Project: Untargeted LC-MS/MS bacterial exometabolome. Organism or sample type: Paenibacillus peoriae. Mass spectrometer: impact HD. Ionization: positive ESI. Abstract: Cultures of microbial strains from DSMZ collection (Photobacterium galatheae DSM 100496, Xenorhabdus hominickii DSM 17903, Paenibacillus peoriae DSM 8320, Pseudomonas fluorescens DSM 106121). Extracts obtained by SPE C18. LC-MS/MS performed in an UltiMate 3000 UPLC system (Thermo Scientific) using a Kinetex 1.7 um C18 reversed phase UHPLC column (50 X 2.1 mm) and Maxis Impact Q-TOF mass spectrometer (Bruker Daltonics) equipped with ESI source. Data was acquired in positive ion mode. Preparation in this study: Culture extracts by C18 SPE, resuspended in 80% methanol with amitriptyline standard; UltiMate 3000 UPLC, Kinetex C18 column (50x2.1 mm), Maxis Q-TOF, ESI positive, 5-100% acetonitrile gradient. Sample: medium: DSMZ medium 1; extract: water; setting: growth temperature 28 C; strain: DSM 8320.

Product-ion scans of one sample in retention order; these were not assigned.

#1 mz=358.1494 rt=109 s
m/z       RA
83.9967   34
86.0496   69
115.9926  19
127.0476  32
134.0078  31
141.0301  19
155.0490  31
163.0432  21
187.0789  62
197.1015  100

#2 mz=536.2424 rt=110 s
m/z       RA
120.0418  32
136.0385  30
141.0664  22
203.0931  16
223.0952  14
342.1780  24
449.2082  13
492.2514  55
493.2605  16
536.2439  100

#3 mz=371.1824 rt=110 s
m/z       RA
83.9966   39
86.0492   63
102.0116  17
110.0287  26
129.0647  25
130.0122  100
147.0416  41
153.0695  14
187.0795  16
197.1007  54

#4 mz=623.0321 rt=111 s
m/z       RA
393.9601  17
413.9680  13
415.9638  12
455.9808  17
475.9872  22
477.9847  36
540.0034  93
541.0069  10
558.0149  30
623.0320  100

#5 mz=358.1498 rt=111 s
m/z       RA
83.9972   33
86.0493   77
87.9930   18
115.9930  15
127.0474  15
134.0078  38
155.0483  17
163.0425  13
187.0785  37
197.1023  100

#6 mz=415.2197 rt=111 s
m/z       RA
86.0490   43
141.0665  60
153.0699  32
155.0483  45
173.0610  40
215.1149  77
258.1357  53
312.1772  48
371.2286  59
415.2238  100

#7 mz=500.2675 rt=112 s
m/z       RA
86.0493   24
129.0649  100
148.0262  12
222.0999  20
240.1132  88
261.1270  19
325.2086  14
335.1949  19
353.2059  57
500.2671  58

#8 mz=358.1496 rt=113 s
m/z       RA
70.0138   14
83.9970   44
86.0494   100
87.9930   15
104.9909  17
127.0488  11
134.0097  34
155.0472  13
187.0799  19
197.1021  89

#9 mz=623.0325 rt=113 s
m/z       RA
393.9602  12
413.9690  10
415.9626  7
455.9819  11
475.9872  13
477.9833  29
540.0035  74
541.0085  7
558.0140  25
623.0320  100

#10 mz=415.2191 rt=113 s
m/z       RA
86.0491   47
96.0353   37
141.0672  63
155.0479  51
169.1025  41
183.0941  40
215.1141  78
312.1760  44
371.2292  68
415.2212  100

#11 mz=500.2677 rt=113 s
m/z       RA
86.0494   17
129.0647  100
222.0982  16
240.1130  70
241.1146  13
261.1251  23
325.2092  11
335.1934  17
353.2069  38
500.2667  36

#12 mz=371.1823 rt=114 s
m/z       RA
70.0139   15
83.9972   34
86.0489   68
110.0291  35
129.0647  26
130.0123  100
147.0419  59
153.0678  16
187.0796  18
197.1011  75

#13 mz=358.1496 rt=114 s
m/z       RA
70.0139   11
83.9966   48
86.0500   100
87.9922   15
104.9906  14
115.9944  13
134.0078  43
163.0428  18
187.0801  23
197.1016  90

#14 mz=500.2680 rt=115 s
m/z       RA
84.0333   21
86.0484   23
129.0645  100
197.1015  17
222.0995  24
240.1127  99
261.1253  30
335.1955  22
353.2066  47
500.2668  43

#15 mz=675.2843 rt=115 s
m/z       RA
70.0139   10
157.0654  12
185.0639  16
217.0594  10
235.0700  22
245.0551  25
314.1163  8
332.1314  100
333.1368  18
431.2068  7

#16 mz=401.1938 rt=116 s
m/z       RA
70.0139   16
86.0498   27
110.0288  10
127.0480  11
159.0469  11
173.0613  100
174.0666  14
197.0997  11
201.0977  44
231.0759  14

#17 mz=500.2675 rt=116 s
m/z       RA
84.0326   16
86.0490   19
129.0648  100
222.0990  21
240.1121  90
241.1165  12
325.2075  15
335.1947  21
353.2057  43
500.2679  38

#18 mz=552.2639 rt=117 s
m/z       RA
86.0501   19
130.0127  35
136.0391  100
147.0417  38
240.0767  15
241.0594  48
249.1392  66
250.1418  16
258.0879  62
277.1375  32

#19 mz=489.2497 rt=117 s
m/z       RA
86.0491   46
148.0258  39
182.0164  42
197.1006  22
201.0967  34
215.1144  100
229.1311  71
243.1118  37
247.1085  31
302.1559  33

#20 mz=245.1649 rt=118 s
m/z       RA
84.0319   10
86.0495   100
118.9786  7
120.0414  7
129.0650  13
140.9762  11
154.0421  7
167.9511  6
185.9648  10
200.9900  17

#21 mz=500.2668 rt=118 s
m/z       RA
86.0486   17
129.0643  100
130.0676  16
155.0481  16
222.0998  16
240.1133  98
261.1233  20
335.1942  17
353.2065  48
500.2693  46

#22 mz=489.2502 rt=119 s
m/z       RA
86.0491   28
148.0263  28
182.0165  27
197.1028  31
201.0966  24
215.1146  100
229.1315  59
243.1127  38
247.1072  41
302.1567  27

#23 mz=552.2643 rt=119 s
m/z       RA
86.0489   15
130.0116  23
136.0392  100
147.0414  32
155.0487  17
241.0611  42
249.1388  81
258.0888  66
276.1007  15
277.1364  29

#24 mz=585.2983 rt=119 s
m/z       RA
129.0648  5
155.0487  6
183.0958  5
189.0584  34
223.0983  9
244.1102  5
308.1930  9
541.3068  28
542.3083  7
585.2990  100

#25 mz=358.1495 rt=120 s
m/z       RA
83.9968   28
86.0495   100
87.0525   9
87.9924   14
104.9913  11
134.0080  24
155.0474  13
163.0432  12
187.0800  9
197.1017  64

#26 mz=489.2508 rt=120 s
m/z       RA
86.0493   26
148.0262  26
171.0458  20
182.0163  28
197.1017  20
201.0967  22
215.1142  100
229.1307  39
243.1114  28
247.1078  31

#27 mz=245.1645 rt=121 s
m/z       RA
86.0491   100
87.0538   12
110.0285  7
120.0406  12
130.0256  11
138.9875  7
150.9370  8
156.9924  7
185.9648  21
200.9872  8

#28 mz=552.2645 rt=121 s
m/z       RA
86.0494   14
130.0125  26
136.0389  100
147.0424  38
155.0482  22
241.0611  46
244.1087  14
249.1385  79
258.0882  73
277.1368  36

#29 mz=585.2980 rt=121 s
m/z       RA
129.0640  10
180.0471  6
189.0592  34
223.0930  7
244.1080  5
308.1918  9
352.1836  5
541.3080  26
542.3087  10
585.2975  100

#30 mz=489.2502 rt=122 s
m/z       RA
86.0493   31
148.0255  29
171.0452  17
182.0157  23
197.1015  23
215.1142  100
229.1324  49
243.1121  28
247.1079  35
302.1557  20

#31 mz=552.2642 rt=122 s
m/z       RA
86.0496   17
127.0475  12
130.0120  20
136.0393  100
147.0418  27
155.0484  15
241.0614  35
249.1382  63
258.0882  59
277.1374  30

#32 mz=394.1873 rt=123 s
m/z       RA
72.0305   6
120.0409  100
121.0446  9
148.0257  11
219.1239  18
247.1098  5
295.1142  4

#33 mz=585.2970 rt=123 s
m/z       RA
86.0491   5
141.0667  6
189.0590  38
223.0959  6
284.1185  5
308.1935  8
352.1863  7
541.3054  25
542.3068  8
585.2977  100

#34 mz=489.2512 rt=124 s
m/z       RA
86.0496   29
129.0279  14
148.0263  28
182.0153  19
197.1017  22
201.0968  17
215.1146  100
229.1319  39
243.1129  27
247.1069  30

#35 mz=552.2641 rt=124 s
m/z       RA
130.0119  21
136.0398  100
147.0428  28
155.0488  26
241.0602  40
244.1073  14
249.1398  75
258.0887  53
276.1004  14
277.1374  25

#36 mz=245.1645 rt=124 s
m/z       RA
83.9973   12
84.0343   6
86.0491   100
110.0297  6
120.0428  7
132.9193  7
150.9342  8
167.9508  6
185.9668  10
200.9902  13

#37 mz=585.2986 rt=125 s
m/z       RA
86.0497   5
129.0643  5
141.0657  5
183.0934  5
189.0592  30
223.0963  6
308.1922  8
541.3057  26
542.3083  6
585.2981  100

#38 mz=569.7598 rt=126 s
m/z       RA
120.0412  30
129.0658  30
155.0470  39
171.0475  28
244.1070  100
312.1477  29
414.1873  29
419.6813  24
458.1942  53
511.2448  45

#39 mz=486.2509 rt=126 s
m/z       RA
86.0494   28
102.0112  13
148.0260  29
197.1020  26
201.0978  18
215.1144  100
229.1317  23
243.1140  26
247.1075  33
302.1556  12

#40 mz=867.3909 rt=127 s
m/z       RA
171.0445  15
414.1931  11
438.1920  12
511.2467  72
512.2459  14
624.2686  11
681.3235  100
682.3203  43
865.3747  12
867.3912  69

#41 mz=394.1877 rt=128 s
m/z       RA
72.0298   8
102.0116  4
110.0302  4
120.0414  100
121.0444  11
129.0652  6
148.0271  10
148.9904  5
219.1248  23
247.1102  4

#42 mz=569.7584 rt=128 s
m/z       RA
120.0394  21
129.0640  23
155.0488  27
244.1091  100
363.1516  34
387.2177  27
414.1910  40
458.1944  58
511.2487  44
525.3113  28

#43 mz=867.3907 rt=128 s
m/z       RA
244.1084  10
414.1906  14
438.1892  16
454.1856  14
511.2475  73
512.2505  17
681.3235  100
682.3249  34
683.3288  9
867.3925  79

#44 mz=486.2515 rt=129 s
m/z       RA
86.0492   23
102.0117  13
129.0280  12
148.0262  27
197.1015  26
215.1143  100
229.1316  19
243.1124  28
247.1080  40
302.1547  17

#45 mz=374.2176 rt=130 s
m/z       RA
83.9966   16
84.0327   13
86.0493   100
120.0415  13
129.0634  14
130.0124  15
148.0258  27
197.1012  24
199.1542  31
261.1239  15

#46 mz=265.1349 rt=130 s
m/z       RA
72.0299   17
91.0087   28
103.0113  11
120.0409  100
121.0449  10
130.0275  22
157.0432  14
158.0271  6
166.0563  9
175.0563  11

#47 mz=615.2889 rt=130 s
m/z       RA
129.0637  32
150.0236  12
240.1137  19
247.0897  100
248.0931  15
258.1261  9
276.1352  9
351.1534  10
369.1657  15
615.2946  54

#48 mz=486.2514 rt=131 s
m/z       RA
72.0292   13
86.0496   28
148.0262  27
155.0482  14
197.1013  29
215.1143  100
229.1332  18
243.1123  31
247.1087  37
302.1540  13

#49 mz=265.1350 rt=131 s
m/z       RA
72.0296   28
91.0082   18
103.0114  10
120.0415  100
130.0275  13
157.0431  12
158.0276  10
166.0558  11
175.0556  20
203.0546  11

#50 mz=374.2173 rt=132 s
m/z       RA
83.9968   16
84.0334   10
86.0496   100
102.0113  8
129.0641  11
130.0117  20
148.0263  26
197.0999  19
199.1532  42
261.1248  24

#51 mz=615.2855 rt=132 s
m/z       RA
70.0137   9
129.0641  23
150.0247  13
209.0673  8
240.1122  20
247.0902  100
248.0922  10
351.1549  13
369.1643  20
615.2933  48

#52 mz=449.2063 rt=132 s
m/z       RA
86.0493   43
120.0414  68
129.0643  31
141.0679  55
201.0965  36
249.1028  63
258.1354  33
346.1642  32
405.2160  85
449.2071  100

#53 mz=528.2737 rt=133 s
m/z       RA
86.0491   11
129.0638  8
148.0265  9
155.0487  15
244.1066  10
251.0921  10
268.1213  20
286.1302  10
399.2241  9
528.2742  100

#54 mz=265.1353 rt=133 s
m/z       RA
72.0300   38
91.0083   28
120.0411  100
130.0273  25
132.0076  11
157.0432  25
158.0276  21
166.0548  12
175.0566  26
203.0554  11

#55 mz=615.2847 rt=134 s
m/z       RA
129.0645  20
150.0238  10
209.0657  11
222.0989  7
240.1122  22
247.0901  100
248.0921  16
351.1550  12
369.1658  24
615.2885  39

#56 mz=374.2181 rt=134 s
m/z       RA
83.9973   18
86.0494   100
102.0121  16
120.0417  12
129.0642  23
136.0400  18
148.0255  32
197.1017  19
199.1541  33
261.1288  12

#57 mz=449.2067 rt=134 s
m/z       RA
120.0411  47
129.0641  29
141.0658  37
173.0976  28
203.0893  27
249.1018  64
258.1371  44
346.1623  42
405.2152  64
449.2070  100

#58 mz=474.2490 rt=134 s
m/z       RA
72.0295   28
102.0117  30
166.0544  28
187.0795  43
201.0972  100
212.0672  40
217.0575  33
229.0952  85
245.0573  30
246.1244  30

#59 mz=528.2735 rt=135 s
m/z       RA
86.0497   17
136.0394  9
155.0494  18
226.0958  12
244.1092  19
251.0920  11
268.1206  18
301.1324  9
399.2257  11
528.2745  100

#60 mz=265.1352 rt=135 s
m/z       RA
72.0297   37
91.0086   37
120.0409  100
130.0278  46
132.0067  14
147.0555  10
157.0428  34
158.0277  31
175.0568  44
203.0559  18

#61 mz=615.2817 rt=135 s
m/z       RA
129.0643  16
150.0245  12
209.0668  8
240.1119  14
247.0900  100
248.0926  14
286.1217  6
351.1541  12
369.1664  21
615.2856  31

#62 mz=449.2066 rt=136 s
m/z       RA
86.0493   30
96.0359   25
120.0410  53
129.0644  25
141.0659  50
249.1027  76
258.1359  39
346.1636  35
405.2157  67
449.2083  100

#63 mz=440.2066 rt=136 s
m/z       RA
70.0132   61
110.0299  37
120.0403  33
127.0495  27
129.0644  33
169.1028  78
231.0748  27
238.0972  40
266.0948  100
337.1759  74

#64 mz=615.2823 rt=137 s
m/z       RA
129.0646  16
150.0242  9
209.0669  9
222.1004  6
240.1121  17
247.0900  100
248.0931  12
351.1537  10
369.1666  17
615.2841  31

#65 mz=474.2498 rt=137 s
m/z       RA
72.0303   28
86.0493   40
102.0113  34
187.0799  42
201.0968  100
212.0673  37
217.0578  34
229.0953  96
245.0557  31
344.1334  28

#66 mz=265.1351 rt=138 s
m/z       RA
72.0299   38
91.0077   48
110.0286  24
120.0411  91
130.0271  86
132.0072  37
146.0619  24
157.0433  100
158.0280  72
175.0562  68

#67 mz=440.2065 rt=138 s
m/z       RA
70.0147   91
86.0496   67
110.0296  65
120.0411  45
129.0641  75
155.0485  48
169.1023  100
231.0753  76
266.0936  75
337.1752  60

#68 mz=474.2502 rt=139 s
m/z       RA
72.0303   40
86.0491   54
102.0120  43
187.0802  56
201.0970  100
212.0674  36
229.0953  99
243.1124  44
244.0716  45
294.1296  33

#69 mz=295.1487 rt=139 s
m/z       RA
91.0085   14
119.0094  19
136.0391  100
137.0421  9

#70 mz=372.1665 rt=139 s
m/z       RA
83.9968   55
86.0491   100
102.0126  24
110.0290  27
129.0646  33
130.0123  35
136.0388  28
148.0260  54
155.0476  17
197.1015  93

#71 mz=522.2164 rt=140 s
m/z       RA
86.0127   21
120.0405  30
129.0643  12
143.0461  22
171.0457  39
177.0729  17
189.0593  10
205.0564  18
318.1146  100
319.1176  16

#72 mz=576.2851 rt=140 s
m/z       RA
86.0496   15
148.0257  10
171.0457  12
185.1363  14
189.0593  37
217.0576  100
218.0611  10
261.1243  25
286.0855  10
316.1351  37

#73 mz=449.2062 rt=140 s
m/z       RA
86.0490   77
110.0296  59
120.0406  68
129.0643  100
159.0604  81
173.0991  67
201.0984  58
249.1027  52
405.2157  69
449.2062  69

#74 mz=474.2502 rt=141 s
m/z       RA
86.0495   84
127.0483  49
169.0659  51
187.0794  85
201.0971  100
214.0936  66
216.0733  56
229.0963  73
243.1123  89
244.0718  61

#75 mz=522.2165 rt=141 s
m/z       RA
86.0130   22
120.0414  25
129.0646  16
143.0459  24
148.0265  7
171.0458  32
177.0727  18
205.0567  19
318.1148  100
319.1180  14

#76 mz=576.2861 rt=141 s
m/z       RA
86.0493   13
148.0253  7
171.0463  8
185.1368  13
189.0590  43
213.1349  10
217.0574  100
218.0603  10
261.1251  24
316.1361  41

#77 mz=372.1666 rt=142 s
m/z       RA
83.9970   42
86.0492   100
102.0124  31
110.0302  47
129.0634  26
130.0121  37
136.0389  20
148.0261  56
155.0468  22
197.1016  69

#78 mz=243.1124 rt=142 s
m/z       RA
83.9969   86
86.0494   100
98.9311   16
116.9448  12
129.0287  17
132.0652  10
134.9609  10
185.9662  13
197.1016  23
200.9909  12

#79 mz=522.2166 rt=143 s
m/z       RA
86.0131   27
120.0413  29
129.0645  15
143.0462  28
148.0253  8
171.0463  41
177.0722  20
205.0571  24
318.1149  100
319.1173  16

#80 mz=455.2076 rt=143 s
m/z       RA
70.0137   18
83.9966   6
86.0490   5
167.0495  7
169.1022  6
195.0496  7
213.0622  8
215.1146  100
216.1174  13
245.0922  27

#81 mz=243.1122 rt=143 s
m/z       RA
83.9971   83
84.0329   10
86.0497   100
87.0544   9
98.9316   14
116.9456  18
129.0276  8
141.0660  11
169.1024  8
197.1019  34

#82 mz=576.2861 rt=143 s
m/z       RA
86.0495   22
129.0650  12
171.0455  17
185.1362  18
189.0592  43
215.1147  15
217.0574  100
218.0609  12
261.1264  22
316.1350  42

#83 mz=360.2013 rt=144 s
m/z       RA
83.9967   36
86.0496   100
102.0113  46
110.0294  35
129.0279  26
129.0642  29
183.0838  68
197.1015  46
201.0974  94
215.1139  66

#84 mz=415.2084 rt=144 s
m/z       RA
70.0136   36
86.0495   54
110.0297  27
156.0442  36
159.0445  38
187.0795  29
189.0591  60
197.1012  32
201.0973  27
229.1320  100

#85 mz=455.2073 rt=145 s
m/z       RA
70.0138   20
83.9970   6
167.0507  9
169.1028  6
185.1362  4
195.0495  7
213.0628  5
215.1143  100
216.1179  12
245.0921  35

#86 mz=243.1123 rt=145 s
m/z       RA
83.9966   100
86.0495   92
98.9314   15
116.9462  15
134.9602  11
141.0657  12
144.0664  8
185.9645  9
197.1026  32
200.9916  9

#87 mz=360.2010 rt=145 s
m/z       RA
72.0304   26
83.9966   28
86.0496   33
102.0115  32
138.0556  23
156.0692  21
183.0844  78
197.1018  16
201.0973  100
215.1145  22

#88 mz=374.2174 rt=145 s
m/z       RA
83.9973   14
86.0493   100
102.0125  13
110.0301  15
127.0494  15
129.0642  19
136.0397  13
148.0264  22
199.1557  30
261.1251  19

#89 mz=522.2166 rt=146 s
m/z       RA
86.0127   29
86.0494   17
120.0412  50
129.0641  37
143.0468  30
171.0455  34
177.0719  19
205.0560  21
215.1152  21
318.1152  100

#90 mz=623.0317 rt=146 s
m/z       RA
215.1149  14
393.9619  14
413.9683  11
415.9650  10
455.9805  13
475.9877  16
477.9837  31
540.0035  78
558.0145  24
623.0323  100

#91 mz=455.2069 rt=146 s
m/z       RA
70.0139   21
83.9970   9
136.0390  6
167.0505  10
169.1025  10
195.0489  7
213.0625  7
215.1143  100
216.1173  14
245.0915  21

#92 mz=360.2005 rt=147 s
m/z       RA
72.0297   25
83.9969   22
86.0494   38
102.0116  40
132.0638  14
138.0547  18
156.0687  23
183.0839  76
201.0971  100
215.1148  18

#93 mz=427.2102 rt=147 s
m/z       RA
70.0137   21
84.0333   10
86.0501   23
110.0296  14
129.0645  15
140.0362  11
169.1021  12
173.0615  15
215.1141  100
216.1173  10

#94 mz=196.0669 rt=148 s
m/z       RA
70.9061   11
72.8866   13
90.9014   22
108.9159  9
110.0303  11
116.9453  13
132.9202  65
142.9164  17
150.9349  100
168.9483  22

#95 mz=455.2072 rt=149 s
m/z       RA
70.0134   21
86.0491   13
120.0410  12
129.0639  12
136.0397  14
169.1025  11
183.1199  12
215.1146  100
216.1183  13
245.0914  26

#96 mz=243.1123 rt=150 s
m/z       RA
83.9965   100
86.0497   83
87.0527   5
98.9317   13
116.9468  10
132.0651  21
134.9603  9
152.0740  4
185.9643  5
197.1020  9

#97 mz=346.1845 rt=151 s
m/z       RA
72.0299   27
86.0495   100
127.0481  18
128.0691  39
129.0657  22
132.0640  37
142.0509  25
187.0793  62
201.0974  51
233.0902  19

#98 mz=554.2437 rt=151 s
m/z       RA
86.0495   33
129.0641  20
136.0393  67
187.0778  20
193.0699  60
201.0965  100
221.0673  20
229.0961  35
270.0900  30
336.1053  20

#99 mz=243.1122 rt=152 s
m/z       RA
83.9969   96
86.0494   100
87.0545   5
98.9307   11
116.9458  10
132.0653  19
134.9583  6
152.9736  5
197.1018  7
200.9902  4

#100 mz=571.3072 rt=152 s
m/z       RA
70.0139   7
86.0495   6
133.0234  7
197.1014  7
213.0621  13
215.1144  44
230.0906  100
231.0937  12
243.1128  24
244.1123  6
